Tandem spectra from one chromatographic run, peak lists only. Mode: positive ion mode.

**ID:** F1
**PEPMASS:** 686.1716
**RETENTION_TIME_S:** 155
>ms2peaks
171.0831[15]
184.1086[14]
252.1152[14]
438.8477[12]
441.5335[13]
461.0671[13]
462.0776[21]
474.0944[18]
475.3460[13]
476.0942[100]
477.0961[57]
478.0914[22]
490.0102[13]
612.5509[14]

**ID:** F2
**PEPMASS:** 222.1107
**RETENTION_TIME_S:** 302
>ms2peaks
102.0342[10]
118.0764[10]
125.0361[12]
129.0464[16]
130.0384[9]
136.9753[9]
152.0485[18]
153.0425[9]
162.0561[11]
170.0632[9]
171.0536[10]
179.0624[100]
180.0568[20]
197.0897[17]

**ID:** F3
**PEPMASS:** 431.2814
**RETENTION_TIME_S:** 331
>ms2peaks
135.0765[11]
143.0906[12]
157.0670[12]
183.0097[12]
216.0342[15]
235.0976[13]
259.1257[14]
260.1653[15]
261.1671[23]
356.2756[11]
357.0527[12]
357.1203[14]
385.2282[12]
431.2773[100]

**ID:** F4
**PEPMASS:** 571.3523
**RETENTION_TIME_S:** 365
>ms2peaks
198.1012[10]
219.0275[12]
242.0855[11]
250.0426[12]
286.1802[100]
286.2768[12]
287.1836[32]
291.9854[13]
343.1544[12]
378.9803[11]
396.0674[10]
408.0762[12]
478.3581[10]
485.0548[10]

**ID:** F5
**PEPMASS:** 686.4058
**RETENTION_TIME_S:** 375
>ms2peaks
102.0142[9]
270.1864[38]
271.1902[9]
272.1503[12]
272.2013[100]
273.2061[27]
274.2119[8]
409.2056[7]
430.7201[10]
437.1964[11]
443.2143[7]
555.2985[8]
683.3262[9]
684.3076[8]

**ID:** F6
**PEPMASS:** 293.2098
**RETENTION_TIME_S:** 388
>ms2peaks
91.0519[11]
147.0312[11]
158.0600[14]
159.0667[32]
161.0930[12]
168.0831[16]
172.0801[12]
183.0682[20]
184.0758[100]
185.0815[63]
210.0947[20]
237.1167[16]
251.1344[12]
266.1534[12]

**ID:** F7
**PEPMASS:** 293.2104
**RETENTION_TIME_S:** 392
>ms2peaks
120.0654[4]
130.0683[7]
159.0683[13]
168.0841[9]
172.0767[14]
183.0687[10]
184.0767[100]
185.0827[38]
198.0927[9]
210.0911[13]
211.0982[4]
217.1637[4]
221.1214[4]
224.1071[6]

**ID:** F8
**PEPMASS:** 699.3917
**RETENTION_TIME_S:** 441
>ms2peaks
161.1362[8]
184.0711[22]
184.9834[8]
211.1297[11]
315.1070[31]
316.1131[8]
321.2065[8]
407.2784[47]
408.2767[21]
503.2446[19]
553.3376[11]
554.3419[18]
601.6337[7]
699.3939[100]

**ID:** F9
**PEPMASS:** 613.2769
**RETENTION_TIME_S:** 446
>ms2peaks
127.0803[12]
301.1423[54]
304.3447[9]
319.1402[9]
327.2232[11]
328.2451[9]
333.2056[22]
333.2410[21]
335.1257[100]
335.2198[30]
336.1243[18]
337.1993[13]
391.2992[10]
599.4371[9]

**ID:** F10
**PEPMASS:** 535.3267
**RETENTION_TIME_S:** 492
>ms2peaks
132.9826[10]
153.1337[15]
163.1513[11]
184.0711[13]
205.0722[12]
212.9633[12]
243.0891[11]
260.9854[12]
265.0213[12]
295.1875[13]
307.2337[11]
315.7868[11]
474.2551[11]
535.3250[100]

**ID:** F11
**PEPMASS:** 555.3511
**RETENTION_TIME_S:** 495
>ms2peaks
145.1095[15]
169.0447[18]
184.0736[23]
187.0564[29]
211.1321[46]
239.1616[29]
286.3141[20]
308.2307[12]
357.1893[27]
385.2196[18]
409.2930[67]
410.2968[30]
461.2334[12]
555.3511[100]

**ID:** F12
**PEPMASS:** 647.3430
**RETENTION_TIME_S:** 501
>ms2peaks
134.8574[18]
265.3030[14]
294.9724[13]
307.2930[17]
319.2651[18]
335.1312[15]
350.2813[14]
361.2782[18]
366.2199[14]
373.2734[14]
375.2445[17]
391.2802[16]
438.2864[13]
647.3398[100]

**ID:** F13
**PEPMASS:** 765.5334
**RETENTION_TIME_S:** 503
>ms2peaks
133.0766[14]
184.0731[100]
185.0781[13]
186.0802[19]
193.1307[14]
271.1496[14]
350.2314[13]
356.8880[15]
371.2313[15]
401.2034[12]
407.2661[12]
627.5339[34]
628.5599[14]
765.5347[89]

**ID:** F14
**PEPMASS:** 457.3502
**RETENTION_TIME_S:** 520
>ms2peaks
98.9735[12]
104.1109[10]
105.0704[14]
125.0984[11]
136.0765[10]
195.1636[12]
244.2401[11]
313.1781[11]
317.2472[12]
343.1770[12]
359.2953[13]
413.7298[13]
454.5345[11]
457.3485[100]

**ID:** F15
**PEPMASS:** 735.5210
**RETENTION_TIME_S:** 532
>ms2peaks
87.0440[6]
135.0418[5]
170.1975[6]
172.1205[7]
184.0738[100]
185.0783[11]
186.0826[7]
319.2396[6]
391.2873[8]
437.2873[6]
491.1237[6]
522.3572[6]
733.5732[7]
735.5229[74]

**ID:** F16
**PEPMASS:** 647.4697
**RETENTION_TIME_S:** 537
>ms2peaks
133.0856[14]
154.0870[14]
231.0768[14]
281.1811[15]
291.2253[19]
293.2029[14]
309.1667[14]
333.2775[21]
335.2601[14]
345.1275[14]
350.2646[15]
371.1774[14]
417.1978[16]
647.4725[100]

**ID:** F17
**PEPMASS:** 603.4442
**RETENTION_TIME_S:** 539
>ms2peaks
117.0957[12]
141.1288[14]
144.0793[14]
264.9952[12]
293.2234[12]
307.1821[11]
321.2430[24]
333.2839[13]
337.2264[12]
341.9701[14]
350.2014[12]
361.2760[12]
466.7267[15]
603.4440[100]

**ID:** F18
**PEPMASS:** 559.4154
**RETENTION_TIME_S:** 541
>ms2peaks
163.1460[15]
189.1211[9]
237.1778[11]
288.0116[10]
291.2239[9]
299.1929[10]
304.1263[9]
305.2472[11]
311.2426[10]
311.2987[10]
328.3028[10]
357.0529[9]
511.4122[9]
559.4190[100]

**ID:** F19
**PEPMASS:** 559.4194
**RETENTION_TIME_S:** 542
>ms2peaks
103.0569[11]
137.1011[13]
149.0947[12]
184.0387[13]
184.0738[13]
276.1622[17]
283.1313[13]
375.3022[13]
377.2609[18]
395.2180[12]
450.1717[12]
533.3229[14]
539.3857[12]
559.4161[100]

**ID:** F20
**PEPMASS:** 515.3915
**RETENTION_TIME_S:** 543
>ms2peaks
117.0893[12]
124.0867[12]
183.0288[11]
189.0940[11]
199.0258[12]
205.0835[12]
227.1595[13]
238.0452[16]
255.1418[11]
277.1527[11]
369.2768[11]
513.3359[11]
513.3745[18]
515.3894[100]

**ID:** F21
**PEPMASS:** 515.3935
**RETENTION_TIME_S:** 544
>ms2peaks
77.0136[11]
97.0781[13]
118.0849[11]
123.1141[11]
135.1157[11]
172.0071[12]
179.1366[11]
239.2426[11]
244.1838[12]
247.1654[11]
257.2446[22]
277.2184[11]
332.2509[11]
515.3940[100]

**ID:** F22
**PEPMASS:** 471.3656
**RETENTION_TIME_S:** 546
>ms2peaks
91.0543[14]
101.0714[12]
123.1208[13]
140.0692[16]
163.0496[12]
181.1056[15]
182.8889[15]
219.0512[14]
227.1054[13]
375.0245[17]
423.3182[13]
468.5253[15]
469.1043[12]
471.3665[100]

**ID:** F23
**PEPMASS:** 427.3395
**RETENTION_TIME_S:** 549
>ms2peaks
95.0833[11]
123.1155[11]
132.0992[11]
135.1183[14]
140.1176[11]
166.1379[14]
177.1259[11]
193.1610[12]
200.1968[11]
211.0270[12]
262.2520[11]
324.3273[72]
325.3300[26]
427.3392[100]

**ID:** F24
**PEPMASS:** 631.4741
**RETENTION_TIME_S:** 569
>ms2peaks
111.0185[15]
138.0571[12]
191.1085[15]
227.1267[15]
247.1160[18]
247.2160[15]
252.2640[13]
309.1628[12]
349.2407[14]
377.2664[12]
395.3880[13]
433.1042[15]
629.5651[23]
631.4729[100]

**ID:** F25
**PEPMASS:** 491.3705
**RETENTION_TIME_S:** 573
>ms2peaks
131.0389[44]
141.0791[32]
174.1831[35]
180.1172[46]
223.1328[35]
267.0441[33]
296.1613[49]
403.3639[32]
422.9584[33]
445.3758[34]
488.3623[36]
489.3127[38]
489.3459[35]
491.3700[100]

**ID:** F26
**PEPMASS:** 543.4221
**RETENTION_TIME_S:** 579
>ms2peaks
84.0439[10]
86.0955[11]
149.9162[10]
162.0665[10]
165.1199[18]
176.1196[16]
183.1150[11]
183.1500[14]
207.0955[11]
274.9336[10]
349.2726[11]
353.2215[11]
541.4979[14]
543.4237[100]

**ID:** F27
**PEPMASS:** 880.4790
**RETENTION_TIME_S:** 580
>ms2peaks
86.0991[9]
116.0579[13]
305.9791[58]
306.9786[12]
361.2761[9]
471.1067[100]
472.1074[43]
473.1004[68]
473.1448[12]
474.0976[29]
475.1021[18]
575.5009[10]
681.2024[9]
880.4700[22]

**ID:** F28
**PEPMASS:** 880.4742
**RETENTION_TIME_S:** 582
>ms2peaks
281.9949[14]
284.8159[16]
285.0039[19]
305.9834[67]
306.9779[39]
428.3142[17]
471.1055[100]
472.1080[54]
473.0977[81]
474.1045[33]
603.5314[20]
761.2446[14]
780.5514[14]
880.4736[43]

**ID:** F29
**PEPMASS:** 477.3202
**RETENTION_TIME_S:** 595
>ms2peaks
124.0900[48]
125.0616[56]
171.0674[37]
256.2635[70]
347.1846[38]
365.1989[50]
407.3592[37]
417.3004[40]
429.3729[46]
436.3209[42]
474.4037[49]
475.3259[74]
475.3773[36]
477.3226[100]

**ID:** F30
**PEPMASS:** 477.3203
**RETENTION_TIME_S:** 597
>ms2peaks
126.1078[31]
144.1416[39]
153.0552[51]
187.0921[31]
206.1527[28]
223.1215[28]
234.1849[28]
256.2638[100]
365.1989[35]
418.1819[29]
429.3697[33]
475.3306[69]
475.3701[47]
477.3267[64]

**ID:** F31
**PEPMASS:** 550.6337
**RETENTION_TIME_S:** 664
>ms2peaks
83.0864[14]
151.1007[9]
164.9338[8]
168.1866[8]
187.1102[7]
236.2398[8]
243.0948[8]
282.2930[7]
317.1736[9]
361.3753[7]
369.2128[10]
434.4215[8]
544.3379[8]
550.6289[100]

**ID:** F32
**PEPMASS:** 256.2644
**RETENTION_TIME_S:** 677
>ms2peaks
130.0650[15]
136.0951[13]
144.0793[13]
146.0665[24]
147.0702[12]
174.0495[12]
175.0632[50]
176.0676[13]
186.0549[100]
187.0579[11]
198.1042[12]
203.1466[13]
212.1005[17]
242.1724[12]

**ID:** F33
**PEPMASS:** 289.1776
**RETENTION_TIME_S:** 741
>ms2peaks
124.0886[36]
125.0761[15]
146.0600[30]
147.0665[25]
147.1181[15]
163.0598[14]
173.0857[15]
175.0631[100]
176.0655[28]
177.0930[14]
187.0629[34]
188.0731[54]
189.0766[18]
202.0866[14]

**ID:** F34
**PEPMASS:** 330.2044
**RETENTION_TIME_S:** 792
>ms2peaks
83.0620[15]
84.0658[10]
107.0607[22]
108.0602[14]
124.0871[100]
148.0880[58]
163.1335[9]
165.1134[66]
172.1092[10]
207.1240[24]
213.1193[10]
230.1404[24]
230.1714[10]
240.2750[10]

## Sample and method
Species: Pseudomonas aeruginosa
Instrument: maXis
Study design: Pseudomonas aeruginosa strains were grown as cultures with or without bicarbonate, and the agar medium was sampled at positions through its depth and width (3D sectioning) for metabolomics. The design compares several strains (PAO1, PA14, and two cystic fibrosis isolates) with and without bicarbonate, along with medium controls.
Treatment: no bicarbonate (control)
Strain: PAO1
Data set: Bicarbonate and Pseudomonas 3D
Keywords: 3D Microbial culture
Repository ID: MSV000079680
